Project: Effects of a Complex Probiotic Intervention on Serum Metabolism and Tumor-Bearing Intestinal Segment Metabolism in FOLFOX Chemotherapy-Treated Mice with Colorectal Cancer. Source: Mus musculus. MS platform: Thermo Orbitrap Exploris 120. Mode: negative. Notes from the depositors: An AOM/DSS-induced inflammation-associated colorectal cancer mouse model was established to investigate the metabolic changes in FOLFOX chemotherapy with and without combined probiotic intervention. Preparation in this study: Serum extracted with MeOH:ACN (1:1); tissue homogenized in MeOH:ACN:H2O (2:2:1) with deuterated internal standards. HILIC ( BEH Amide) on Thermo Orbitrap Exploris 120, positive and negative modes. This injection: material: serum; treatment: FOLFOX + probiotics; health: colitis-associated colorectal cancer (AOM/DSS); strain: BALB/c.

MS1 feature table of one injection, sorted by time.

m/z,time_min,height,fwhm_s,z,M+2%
972.550,0.80,2.0e5,9,-,-
172.024,0.80,1.9e5,11,-,-
1064.631,0.80,1.3e5,5,-,-
859.584,0.80,1.2e5,5,-,-
921.601,0.81,4.7e5,11,-,-
577.372,0.81,3.6e5,19,1,-
982.596,0.81,3.6e5,7,1,-
187.959,0.81,2.3e5,18,-,-
998.568,0.81,2.0e5,9,1,-
481.206,0.81,1.6e5,7,-,-
904.528,0.81,1.2e5,7,-,-
344.959,0.81,1.1e5,10,-,-
341.268,0.82,1.8e6,3,1,-
789.572,0.82,8.2e5,11,-,-
493.279,0.82,4.9e5,5,1,-
135.066,0.82,4.3e5,4,-,-
127.001,0.82,3.7e5,15,-,-
405.263,0.82,3.7e5,5,-,-
465.283,0.82,3.6e5,4,-,-
347.024,0.82,2.0e5,9,-,-
1036.597,0.82,1.6e5,10,-,-
791.583,0.82,1.6e5,11,-,-
142.020,0.82,8.5e4,4,-,-
169.011,0.84,1.4e6,19,1,-
321.136,0.84,8.3e5,5,-,-
200.128,0.84,7.1e5,18,-,-
195.086,0.84,6.1e5,5,-,-
244.997,0.84,5.5e5,19,-,-
369.226,0.84,5.3e5,10,1,-
375.180,0.84,3.8e5,21,-,-
899.681,0.84,2.3e5,15,-,-
361.235,0.84,2.2e5,3,-,-
322.977,0.84,2.0e5,10,-,-
619.282,0.84,1.6e5,14,-,-
448.948,0.84,1.3e5,7,-,-
209.005,0.84,1.3e5,17,-,-
517.388,0.84,1.3e5,5,-,-
280.066,0.84,1.2e5,9,-,-
902.540,0.84,1.2e5,5,-,-
300.032,0.84,1.2e5,15,-,-
144.029,0.84,9.5e4,7,-,-
289.011,0.84,9.3e4,5,-,-
331.190,0.85,2.1e6,3,1,-
212.980,0.85,1.7e6,11,1,7
111.008,0.85,8.8e5,32,-,-
171.985,0.85,6.6e5,17,-,-
300.986,0.85,4.7e5,10,-,-
272.991,0.85,4.5e5,13,-,-
307.003,0.85,4.1e5,8,-,-
184.985,0.85,3.7e5,19,-,-
170.996,0.85,3.4e5,7,-,-
898.615,0.85,2.6e5,11,-,-
290.142,0.85,2.2e5,22,-,-
143.071,0.85,2.0e5,4,-,-
443.299,0.85,1.8e5,21,-,-
1038.610,0.85,1.5e5,7,-,-
237.007,0.85,1.3e5,20,-,-
223.081,0.85,1.3e5,4,-,-
100.012,0.85,1.2e5,15,-,-
311.060,0.85,1.1e5,4,-,-
234.961,0.85,8.2e4,3,-,-
299.185,0.86,8.3e5,4,-,-
319.121,0.86,5.8e5,4,-,-
174.055,0.86,4.7e5,3,-,-
293.050,0.86,4.5e5,13,-,-
337.236,0.86,2.6e5,3,-,-
432.975,0.86,2.3e5,5,-,-
138.019,0.86,1.8e5,26,-,-
257.014,0.86,1.4e5,11,-,-
417.001,0.86,1.4e5,5,-,-
285.009,0.86,1.4e5,6,-,-
283.006,0.86,1.2e5,8,-,-
417.320,0.86,1.1e5,21,-,-
319.957,0.86,1.1e5,4,-,-
327.252,0.87,1.9e6,3,-,-
893.627,0.87,2.1e5,5,-,-
393.226,0.87,1.7e5,3,-,-
99.008,0.88,2.0e6,12,-,-
208.027,0.88,4.6e5,12,-,-
86.988,0.88,2.5e5,11,-,-
335.221,0.88,2.3e5,3,-,-
610.370,0.88,1.3e5,11,-,-
267.071,0.88,1.3e5,19,-,-
303.001,0.88,1.2e5,23,-,-
900.686,0.88,1.2e5,13,-,-
173.117,0.89,1.2e6,3,-,-
116.928,0.89,1.1e6,32,-,-
265.055,0.89,6.6e5,20,-,-
333.206,0.89,5.9e5,3,-,-
395.109,0.89,3.8e5,11,-,-
244.975,0.89,3.4e5,9,-,-
325.237,0.89,3.0e5,5,-,-
329.232,0.89,3.0e5,11,-,-
87.017,0.89,2.2e5,13,-,-
126.019,0.89,1.5e5,21,-,-
198.113,0.89,1.4e5,18,-,-
283.041,0.89,1.4e5,9,-,-
259.190,0.89,1.3e5,3,-,-
229.019,0.89,1.3e5,13,-,-
511.165,0.89,1.0e5,5,-,-
157.036,0.89,1.0e5,5,-,-
144.001,0.89,1.0e5,15,-,-
424.061,0.89,1.0e5,6,-,-
307.028,0.90,1.9e6,6,1,-
479.299,0.90,1.2e6,3,1,-
954.591,0.90,1.1e6,6,1,-
314.063,0.90,9.0e5,11,1,-
617.270,0.90,8.5e5,20,1,-
194.045,0.90,6.3e5,18,-,-
377.195,0.90,5.8e5,15,1,-
323.002,0.90,4.9e5,6,-,-
324.064,0.90,4.5e5,9,-,-
487.271,0.90,3.2e5,3,-,-
501.281,0.90,2.9e5,3,-,-
961.624,0.90,2.6e5,13,1,-
543.022,0.90,2.2e5,3,-,-
87.021,0.90,1.9e5,8,-,-
86.998,0.90,1.9e5,12,-,-
517.255,0.90,1.9e5,6,-,-
451.305,0.90,1.5e5,3,-,-
978.589,0.90,1.2e5,4,-,-
344.109,0.90,1.1e5,9,-,-
417.051,0.91,1.7e6,5,1,-
115.039,0.91,1.5e6,17,-,-
237.060,0.91,1.4e6,5,1,-
433.024,0.91,1.1e6,5,1,-
282.008,0.91,8.7e5,7,-,-
165.004,0.91,8.4e5,5,-,-
982.621,0.91,7.9e5,5,1,43
956.604,0.91,7.9e5,5,1,-
198.028,0.91,7.3e5,7,-,-
154.025,0.91,6.6e5,5,-,-
297.982,0.91,3.6e5,7,-,-
417.026,0.91,2.9e5,5,-,-
1002.589,0.91,2.9e5,5,1,-
518.002,0.91,2.7e5,5,-,-
354.118,0.91,2.5e5,4,-,-
232.027,0.91,2.5e5,5,-,-
378.081,0.91,2.4e5,11,-,-
541.335,0.91,2.0e5,3,-,-
899.596,0.91,1.9e5,5,-,-
1006.619,0.91,1.8e5,5,-,-
1030.619,0.91,1.6e5,5,-,-
186.986,0.91,1.3e5,5,-,-
533.975,0.91,1.3e5,3,-,-
121.999,0.91,1.2e5,5,-,-
170.014,0.91,1.0e5,7,-,-
297.152,0.91,9.9e4,16,-,-
254.989,0.91,8.3e4,5,-,-
131.034,0.92,6.5e5,7,-,-
424.085,0.92,5.4e5,7,-,-
330.037,0.92,4.7e5,11,-,-
86.024,0.92,3.3e5,20,-,-
502.028,0.92,2.2e5,4,-,-
337.075,0.92,2.0e5,7,-,-
1003.657,0.92,1.8e5,9,1,-
527.048,0.92,1.7e5,3,-,-
433.000,0.92,1.6e5,5,-,-
139.001,0.92,1.5e5,5,-,-
990.659,0.92,1.2e5,9,-,-
119.034,0.92,9.7e4,13,-,-
127.014,0.92,7.6e4,3,-,-
113.024,0.94,9.7e5,11,-,-
149.045,0.94,6.7e5,7,-,-
440.059,0.94,3.0e5,5,-,-
271.074,0.94,1.3e5,8,-,-
179.055,0.94,1.3e5,20,-,-
112.051,0.94,1.1e5,19,-,-
382.959,0.94,1.1e5,6,-,-
902.543,0.94,1.0e5,7,-,-
197.021,0.95,3.5e5,5,-,-
963.636,0.95,1.7e5,15,-,-
277.216,0.95,1.5e5,18,-,-
227.053,0.96,5.0e5,11,-,-
437.072,0.96,3.6e5,19,-,-
396.092,0.96,2.6e5,12,-,-
71.050,0.96,1.0e5,9,-,-
369.104,0.97,3.0e5,5,-,-
281.088,0.97,2.5e5,8,-,-
382.113,0.97,2.3e5,10,-,-
471.981,0.97,1.0e5,8,-,-
486.161,0.97,9.5e4,3,-,-
555.242,0.97,8.9e4,11,-,-
436.076,0.97,8.9e4,7,-,-
250.001,0.97,8.0e4,5,-,-
431.120,0.97,7.1e4,4,-,-
186.055,0.98,2.9e5,12,-,-
443.986,0.98,2.8e5,9,-,-
290.087,0.98,2.6e5,5,-,-
243.026,0.98,1.9e5,12,-,-
305.016,0.98,1.5e5,13,-,-
147.066,0.98,1.4e5,13,-,-
233.154,0.98,1.1e5,23,-,-
283.005,0.98,9.0e4,5,-,-
383.093,0.98,8.5e4,7,-,-
207.050,0.98,7.5e4,7,-,-
202.071,0.99,1.1e6,6,-,-
289.042,0.99,2.0e5,13,-,-
989.656,0.99,1.6e5,14,-,-
445.984,0.99,1.6e5,8,-,-
